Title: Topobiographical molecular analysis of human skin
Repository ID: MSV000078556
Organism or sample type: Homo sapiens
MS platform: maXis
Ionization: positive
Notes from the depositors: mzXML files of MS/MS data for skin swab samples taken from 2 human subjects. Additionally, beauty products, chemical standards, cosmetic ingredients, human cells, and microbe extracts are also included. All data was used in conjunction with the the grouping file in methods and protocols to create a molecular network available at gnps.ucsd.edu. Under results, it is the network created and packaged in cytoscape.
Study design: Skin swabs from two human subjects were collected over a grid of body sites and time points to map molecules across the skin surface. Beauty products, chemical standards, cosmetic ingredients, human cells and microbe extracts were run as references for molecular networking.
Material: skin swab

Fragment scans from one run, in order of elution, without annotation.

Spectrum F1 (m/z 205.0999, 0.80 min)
strong (>30%): 146.0591 188.0698
medium (5-30%): 96.9637 102.9460 114.9730 115.0556 115.9995 118.0649 128.9522 130.0640 132.0793 140.0520 142.0654 142.0851 143.0754 144.0833 145.0853 145.9284 147.0633 159.0916 163.9163 165.0893 169.0906 170.0600 176.9724 189.0738 203.0440 205.0960

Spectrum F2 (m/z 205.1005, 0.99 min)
strong (>30%): 115.0540 146.0595 188.0699 189.0741
medium (5-30%): 89.0379 91.0579 116.0615 117.0576 118.0638 128.0499 130.0670 132.0806 143.0702 143.9924 144.0804 147.0681 159.0943 159.9694 163.9391 167.0029 170.0614 186.9560 189.1179
weak (<5%): 142.0649

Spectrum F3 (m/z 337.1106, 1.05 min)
strong (>30%): 94.0666 146.0559 149.0917 151.0670 206.0980 231.0877 262.0444 283.1537 292.0750 318.1638 321.1497 334.1913 335.1224 335.1713 335.2439

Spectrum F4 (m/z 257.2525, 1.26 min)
strong (>30%): 137.1374 159.1357 163.1458 199.1673 201.1857 219.2107 237.2202 238.0881 239.7937 255.2287
medium (5-30%): 107.0857 109.0983 115.0720 119.0925 121.1005 139.1124 143.1023 157.0110 166.1279 170.1184 195.9101 213.1878 223.1331 235.0181 237.1193 238.2248 241.1657 255.1127

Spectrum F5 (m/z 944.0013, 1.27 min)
strong (>30%): 943.9886
medium (5-30%): 422.2480 678.4141 690.6693 759.1567 793.5612 897.4195

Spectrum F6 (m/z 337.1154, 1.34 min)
strong (>30%): 149.0602 166.0834 213.0195 251.0367 251.1281 253.9811 255.1072 257.2519 276.0628 311.1913 313.1460 322.1339 329.1952 331.2177 335.1668

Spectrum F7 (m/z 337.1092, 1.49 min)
strong (>30%): 109.1032 145.0198 173.8443 175.0627 223.0828 237.1536 238.0484 241.0826 241.1165 249.9355 257.8551 275.9837 279.1569 289.9081 311.1881 313.1447 314.1341 314.2046 330.1080 335.1235 335.1782

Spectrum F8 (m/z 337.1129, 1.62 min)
strong (>30%): 151.0768 271.1640 301.1658 319.1682 335.1652 335.2122

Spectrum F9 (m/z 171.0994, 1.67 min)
strong (>30%): 171.0984
medium (5-30%): 97.0694 107.0837 119.0926 130.9682 137.0566 141.0561 144.0613 148.0184 153.0937 169.0491
weak (<5%): 107.9568

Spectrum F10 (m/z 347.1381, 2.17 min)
strong (>30%): 185.0814
medium (5-30%): 111.0441 123.0102 125.0272 125.0595 134.9884 139.0383 139.0961 143.1037 150.1035 153.0568 157.1357 170.0591 183.1106 186.0857 195.0588 201.1223 210.1199 213.1067 216.0744 229.0644 234.1262 269.0913 303.1844 317.1224 328.1820 345.1472 345.2146

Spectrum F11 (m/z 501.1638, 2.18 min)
strong (>30%): 501.1575
medium (5-30%): 110.0731 111.0828 131.9656 136.0762 159.0732 182.0602 229.1156 231.1333 243.0685 283.0570 283.1707 294.0800 299.9390 305.1226 318.1324 344.2059 376.9478 398.6633 400.2011 410.7256 436.2321 441.1708 444.0318 455.2244

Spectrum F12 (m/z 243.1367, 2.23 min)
strong (>30%): 132.1017 197.1287
medium (5-30%): 103.0731 107.0857 113.0781 121.1007 129.0670 129.0945 130.0699 133.1035 141.0690 147.1163 157.1033 161.0980 163.1093 165.0893 168.1045 169.1277 180.0084 187.0486 198.1337 199.1842 208.1410 215.0906 216.1416 225.1195 241.1375 243.1328

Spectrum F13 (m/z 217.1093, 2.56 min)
strong (>30%): 111.0425 155.0702 173.0804 217.1056
medium (5-30%): 93.0342 109.0970 112.0447 115.0572 133.0534 146.0417 149.0896 154.0410 155.0469 156.0719 157.9294 169.1192 174.9840 175.1155 176.9758 177.9764 178.0560 181.0852 184.9880 189.0854 190.0874 199.0947 201.1309 214.0948

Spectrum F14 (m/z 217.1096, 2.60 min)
strong (>30%): 155.0705 173.0805 217.1069
medium (5-30%): 101.0546 111.0434 113.0592 115.0572 123.0808 125.0939 129.0532 129.0788 130.0565 139.0470 140.9807 147.0622 156.0722 157.0703 174.0892 181.0809 181.1252 183.1241 184.0912 188.1379 193.1145 194.9839 197.1023 199.0976 201.0914

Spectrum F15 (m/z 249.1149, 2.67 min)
strong (>30%): 249.1116
medium (5-30%): 91.0600 107.0509 115.0575 116.0553 117.0684 127.0584 129.1059 131.0492 141.0705 141.0926 142.0786 145.0894 159.0807 171.0498 171.0743 173.1008 177.0942 187.0726 193.1117 204.0806 209.0313 209.1607 211.0627 213.1358 221.1160 231.1036 247.1323

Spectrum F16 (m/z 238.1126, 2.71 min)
strong (>30%): 99.0421 107.0631 109.1014 116.0616 118.0340 120.0823 135.0784 163.0775 165.1634 174.0725 177.0915 192.1031 193.1061 198.0439 199.0665 201.1194 203.1433 205.1260 209.0599 219.0656 219.1019 221.1303 223.1245 235.9702 236.0955 238.1129
medium (5-30%): 149.0603 194.9449

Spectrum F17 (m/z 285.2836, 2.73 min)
strong (>30%): 125.0983 243.2320 283.1511
medium (5-30%): 107.0487 123.0401 163.1181 183.9563 206.2009 209.1893 219.0509 227.1936 228.2346 233.0475 240.0681 242.1983 243.0313 247.2463 251.1299 260.9965 261.1539 265.2081 265.2575 265.8982 267.2648 270.0674 271.0910 278.1613 283.2142

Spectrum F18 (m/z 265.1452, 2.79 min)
strong (>30%): 162.9886 249.1102 263.1259 265.1428
medium (5-30%): 95.0906 106.0780 115.0540 116.0531 126.1032 132.0478 135.1200 147.0838 149.1307 171.1132 178.0638 187.0787 189.0825 201.0377 203.1387 212.1065 213.0806 217.0420 219.0597 229.0794 241.1568 245.1279 253.0189 255.1740

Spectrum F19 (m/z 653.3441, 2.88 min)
strong (>30%): 653.3360
medium (5-30%): 110.0714 133.1032 135.1039 159.1133 162.9861 185.1108 186.0114 191.1193 239.1725 278.9045 287.1255 326.1717 335.3229 343.1113 361.6999 381.1825 404.1363 428.0819 433.2336 498.1655 516.6155 520.0330 530.7328 598.9510 633.3098 635.3847 639.7151

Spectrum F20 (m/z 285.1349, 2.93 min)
strong (>30%): 89.0561 94.0705 103.0766 110.0771 121.0991 124.9714 125.0604 139.0373 139.1114 153.1266 159.1356 172.1001 179.1024 199.0662 200.0127 209.1143 239.1425 243.2307 243.2883 244.2289 247.0770 252.1182 262.2482 267.1475 267.1899 270.1389 283.1120 283.1455

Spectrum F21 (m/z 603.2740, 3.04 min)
strong (>30%): 227.0603 245.0681 415.1654
medium (5-30%): 128.0373 133.0985 148.1175 176.0743 181.0506 209.0485 211.0914 229.0576 248.1158 255.0787 258.9705 263.0787 266.0830 284.0914 296.1257 311.1671 341.1732 395.1973 414.9671 416.1710 417.1631 419.1621 501.1873 600.3112 601.3074

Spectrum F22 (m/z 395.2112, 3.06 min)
strong (>30%): 97.9883 105.0668 124.0398 127.0381 129.0583 152.1025 170.0791 179.1105 186.1062 211.0480 225.1334 234.0682 239.1416 250.1052 257.9444 268.1625 279.0804 281.1201 310.1543 330.6753 346.6926 353.7019 359.1632 362.1990 362.2310 381.2362 393.1890 393.2446

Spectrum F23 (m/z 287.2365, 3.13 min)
strong (>30%): 184.1694
medium (5-30%): 101.0584 103.0548 105.0707 111.0827 127.1110 137.1333 139.0584 149.1281 153.0847 163.0772 170.1158 171.1000 183.1022 184.1368 185.1721 188.1676 202.0535 211.0883 215.1954 224.0428 227.2263 235.1613 254.1013 269.1422 269.1898 272.0801 285.2779

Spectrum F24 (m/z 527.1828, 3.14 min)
strong (>30%): 181.0496 325.0919 343.0985
medium (5-30%): 95.0468 105.0728 110.0714 112.9892 125.0607 127.0402 151.0498 153.0550 154.0628 169.0542 182.0485 185.0811 199.0297 199.0607 200.0659 283.0851 283.2004 344.1031 348.1508 365.1392 380.1734 467.2257 519.7512 525.2227 525.2789

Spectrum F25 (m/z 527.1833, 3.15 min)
strong (>30%): 181.0492 185.0828
medium (5-30%): 125.0559 138.0311 152.0607 153.0549 154.0578 182.0511 185.1391 186.0844 196.0706 199.0617 211.0681 224.0964 233.0844 237.1105 251.0996 293.1633 317.1291 325.0904 326.0995 343.1040 344.1207 391.2231 419.3482 502.1577 510.5145 525.2903

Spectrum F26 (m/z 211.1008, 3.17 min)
strong (>30%): 105.0338 149.0600
medium (5-30%): 106.0345 150.0628
weak (<5%): 91.0541 95.0817 105.0667 121.1013 127.0963 135.1153 147.1198 163.1139 166.0716 176.0900 191.1026 209.0885

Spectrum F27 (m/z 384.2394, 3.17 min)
strong (>30%): 384.2338
medium (5-30%): 95.0875 105.0341 107.0898 125.0737 135.1165 137.0612 143.1083 145.0413 234.0803 239.1262 243.0404 248.1626 258.0784 266.1736 286.1289 306.1407 317.1943 323.1659 333.2144 338.2012 349.1772 349.2292 356.1102 357.1239 361.2120 362.1686 382.2234

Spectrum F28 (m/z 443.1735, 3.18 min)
strong (>30%): 233.0791
medium (5-30%): 99.0440 119.0838 133.0847 149.0942 160.1380 170.9960 208.1007 225.0469 234.0828 241.1441 244.1451 255.1706 288.0490 289.1467 321.1532 331.1598 386.2059 391.2389 404.2278 406.2232 413.2617 425.2461 425.3586 426.2529 426.7437 439.1641 441.2487

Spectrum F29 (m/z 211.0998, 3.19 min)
strong (>30%): 105.0339 149.0601
medium (5-30%): 106.0373 150.0632
weak (<5%): 151.0744 151.1111

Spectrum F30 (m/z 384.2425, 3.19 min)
strong (>30%): 119.0860 127.0426 131.0854 133.0137 133.0863 145.0988 149.1282 177.1126 205.1333 224.1293 225.1484 231.1089 236.1473 266.1381 283.1672 295.1412 327.0555 329.1730 343.1516 365.1602 377.1793 382.2205
medium (5-30%): 148.0522 259.2360 279.1369 295.1924 363.2157

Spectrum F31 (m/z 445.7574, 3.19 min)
strong (>30%): 233.0776 234.0796
medium (5-30%): 103.0368 133.0881 157.1332 177.1099 181.0475 185.1338 213.0984 231.0908 232.1377 235.0914 241.1314 328.1602 359.1558 366.1981 382.7171 393.4404 426.2502 433.1024 434.7676 435.2570 435.7420 435.7752 437.2423 437.7463 443.2691 443.7534

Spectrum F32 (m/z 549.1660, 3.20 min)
strong (>30%): 337.1024 549.1589
medium (5-30%): 129.0651 134.0855 147.0476 187.0893 188.1460 191.1072 197.0156 210.1565 233.0843 233.1172 257.1308 275.0926 295.1719 332.1172 338.1104 482.2224 490.2715 490.5885 499.2930 509.9894 517.6100 519.5024 541.8098 546.0432 546.1453 547.3041

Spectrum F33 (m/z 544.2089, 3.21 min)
strong (>30%): 181.0514 343.1034
medium (5-30%): 110.0334 113.0683 133.0842 140.0471 153.0504 182.0550 185.0816 196.0457 199.0628 233.0788 243.1304 246.0906 251.1439 263.1464 270.0934 276.1587 318.1959 325.0909 337.1078 376.2069 400.2168 481.0008 498.4671 509.2713 523.2976 523.8754

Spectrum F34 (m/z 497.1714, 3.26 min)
strong (>30%): 151.0392 313.0888
medium (5-30%): 95.0507 98.0532 105.0647 108.0218 117.0640 125.0615 143.1155 152.0397 153.0612 169.0481 185.0816 186.0790 202.1272 217.0896 233.0807 236.0984 275.0891 289.1772 295.0770 297.1490 314.0939 315.1587 478.2488 478.2967 494.2392 495.2593

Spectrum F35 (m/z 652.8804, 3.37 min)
strong (>30%): 337.0989 349.1884 351.2102 437.2346 633.3680 644.3570 650.4023 650.8984
medium (5-30%): 105.0361 116.0722 131.0694 179.0652 209.0769 217.1012 221.1330 247.1270 249.2003 323.7056 335.1839 350.1957 380.1114 397.2350 445.7421 575.2026 594.2253 641.8841 642.3908 650.8646

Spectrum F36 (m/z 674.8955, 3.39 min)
strong (>30%): 672.4089 674.8897
medium (5-30%): 99.0440 181.0527 182.0504 208.0835 255.0435 265.1819 299.2005 305.1542 335.1880 343.1134 365.1401 367.2334 389.6870 437.2345 480.2376 481.2632 542.6194 595.5443 643.7435 663.8928 664.1711 666.3747 666.8803 667.3698 667.8807 672.9042

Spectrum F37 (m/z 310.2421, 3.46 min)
strong (>30%): 103.0509 107.0672 109.0595 119.0861 143.1107 150.0863 165.0637 173.1267 177.1231 195.0947 212.1702 214.0567 231.1724 249.1377 262.1378 271.1072 275.2060 287.1792 291.1245 292.1461 292.2260 293.2094 294.2128 306.1338 308.1942 308.2328 308.2595 308.3048

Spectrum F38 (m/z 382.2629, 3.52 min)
strong (>30%): 346.2370 364.2477 365.2505
medium (5-30%): 91.0504 94.0628 96.0535 114.0952 119.0883 121.0357 123.0454 135.1172 140.0921 149.1161 163.1104 170.0798 189.1126 226.1549 251.1093 256.1244 265.1433 314.1799 328.1927 347.2376 359.1181 362.2303 364.2068 365.4376 366.2703

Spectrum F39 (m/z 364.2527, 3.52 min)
strong (>30%): 110.9739 134.0959 138.0897 145.0733 149.0821 170.0822 189.0552 191.1522 203.1744 205.1203 233.1870 243.0995 248.1659 251.1977 252.2031 258.1744 264.1650 271.1629 280.1543 287.1490 289.1807 302.1812 317.6606 322.1375 326.2394 327.2302 328.0883 362.3088

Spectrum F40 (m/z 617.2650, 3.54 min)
strong (>30%): 617.2569
medium (5-30%): 107.0483 109.0616 149.0116 149.0537 149.1354 180.1043 190.1035 201.0995 207.1411 231.0091 247.1354 292.1668 296.1050 298.1029 315.1284 318.1177 385.1126 405.1917 406.7379 411.7412 465.2641 483.5634 491.2754 544.7706 585.9429 589.3069 590.3450

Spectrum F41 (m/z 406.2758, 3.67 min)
strong (>30%): 94.0686 110.0697 118.0521 139.0515 141.0891 189.1316 191.0641 197.0183 205.1571 209.1491 214.1381 217.1452 235.1065 239.1108 267.1768 290.2465 318.7031 327.1884 331.1670 343.1478 360.2697 363.7063 369.1371 388.2238 389.6989 390.7121 404.1998 404.2640

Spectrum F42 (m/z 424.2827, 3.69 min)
strong (>30%): 110.0718 424.2803
medium (5-30%): 123.0476 187.0784 209.0418 267.1217 309.1398 326.1393 341.7168 357.6728 373.1743 382.1961 400.2366
weak (<5%): 93.0426 119.0882 133.0927 137.0240 151.9922 158.0791 191.0724 212.0573 239.1360 243.0684 275.2575 281.1701 325.1526 380.2900 407.2195

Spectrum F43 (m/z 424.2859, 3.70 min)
strong (>30%): 424.2801
medium (5-30%): 110.0703 275.1221 406.2423 407.2494 421.1905 422.2687
weak (<5%): 91.0579 97.0439 112.0856 116.0830 117.0898 145.0820 151.1126 157.0783 165.0713 165.1020 179.1051 227.0975 250.1240 287.1421 294.1036 335.2025 370.1921 385.1555 389.2437 405.2442 408.8940

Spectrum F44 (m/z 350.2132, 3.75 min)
strong (>30%): 91.0523 121.1014 124.0841 131.0854 150.0547 169.0854 174.1012 180.9832 211.0968 254.0825 266.0959 267.0144 276.2016 282.1978 291.1177 293.1736 294.1276 311.1810 320.1920 325.1812 330.2235 333.1971 333.2514 334.2677

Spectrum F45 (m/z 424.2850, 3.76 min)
strong (>30%): 424.2810
medium (5-30%): 110.0720 406.2491
weak (<5%): 107.0857 115.0763 128.0327 133.1008 143.0703 160.0843 167.0724 209.0771 237.0770 241.0547 258.1584 265.1367 265.1886 331.1743 339.1233 342.2094 366.2170 375.2395 386.2305 403.3091 405.1452 407.2876 417.2015 422.2361 422.7589

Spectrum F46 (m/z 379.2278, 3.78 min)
strong (>30%): 379.2244
medium (5-30%): 91.0523 105.0668 111.0786 119.0796 121.0397 126.0876 135.1154 139.0503 140.0544 173.1216 210.0702 215.1257 230.1218 231.1211 249.1849 277.2104 279.1237 299.6911 308.1410 319.1827 338.2308 342.6584 359.2057 361.2055 364.2476 377.2143 377.2684

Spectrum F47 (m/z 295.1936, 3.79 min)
strong (>30%): 109.0783 109.1003 121.0949 128.0283 138.0313 156.9464 158.9761 176.0419 181.0636 191.1000 193.1314 197.1078 200.9846 201.1307 201.9944 209.1178 211.0106 233.1446 255.0100 256.0058 257.2474 259.0409 259.2059 275.1974 276.1026 277.1807 293.1703 293.2328

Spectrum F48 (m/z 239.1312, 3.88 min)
strong (>30%): 105.0331 163.0751
medium (5-30%): 97.0636 128.1138 133.0114 142.9967 145.0965 153.0923 160.0450 161.0880 163.1463 164.0776 167.1033 175.0259 177.0227 177.1312 181.0850 181.1198 183.1052 185.0581 194.9005 196.1209 197.1608 199.0973 219.2098 221.0652 222.1751 223.1809

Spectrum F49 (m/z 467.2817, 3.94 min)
strong (>30%): 121.0395 122.0748 140.0511 141.0727 143.0870 153.0307 153.1267 160.0726 188.1132 189.1563 205.0918 209.0685 209.0886 227.1251 232.0923 251.1313 261.1060 282.2613 309.1642 310.1403 339.1307 386.7259 402.2119 434.7383 449.2579 450.2438 465.1508 465.2600

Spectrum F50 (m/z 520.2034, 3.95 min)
strong (>30%): 240.1481 507.4961 518.3318 520.1992
medium (5-30%): 114.9718 138.0546 157.0808 245.0874 250.1146 252.0773 258.1424 279.1302 283.1639 294.1822 302.1370 359.2311 361.2122 364.2451 380.6856 391.2155 400.7937 405.2559 413.1465 448.2351 472.2202 480.4994 481.2951 498.4862

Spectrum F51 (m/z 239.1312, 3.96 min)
strong (>30%): 105.0333 163.0755
medium (5-30%): 106.0368 164.0785
weak (<5%): 237.1082
